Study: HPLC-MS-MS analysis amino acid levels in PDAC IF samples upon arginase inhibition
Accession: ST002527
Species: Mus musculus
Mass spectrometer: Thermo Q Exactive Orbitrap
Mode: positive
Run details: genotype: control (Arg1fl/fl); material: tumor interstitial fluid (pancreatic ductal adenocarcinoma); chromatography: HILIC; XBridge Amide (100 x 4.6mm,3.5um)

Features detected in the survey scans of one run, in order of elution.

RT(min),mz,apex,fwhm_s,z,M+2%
13.80,346.3309,3.3e5,31,1,-
13.80,318.2998,8.5e4,20,1,-
13.88,367.0934,2.7e4,21,-,-
13.96,123.0552,6.3e5,14,-,-
14.24,146.1590,7.5e4,47,-,-
14.24,147.1707,3.1e4,34,-,-
14.26,204.2261,1.1e5,23,-,-
14.26,146.1698,7.2e4,17,-,-
14.39,123.0552,6.4e5,11,-,-
14.39,146.1602,6.8e4,23,-,-
14.39,488.3574,5.3e4,24,1,-
14.47,444.3311,7.0e4,24,1,-
14.47,458.3451,3.8e4,15,-,-
14.47,414.3205,3.2e4,24,-,-
14.47,266.1514,2.8e4,31,-,-
14.54,346.3309,4.7e5,20,1,-
14.54,286.2485,3.2e5,29,1,-
14.54,318.2998,8.7e4,23,1,-
14.54,372.3465,6.4e4,21,1,-
14.54,344.3154,4.3e4,21,-,-
14.54,400.3048,3.7e4,24,-,-
14.54,290.2686,3.1e4,20,-,-
14.54,374.3625,2.8e4,20,-,-
14.62,123.0552,6.2e5,11,-,-
14.75,123.0552,6.1e5,15,-,-
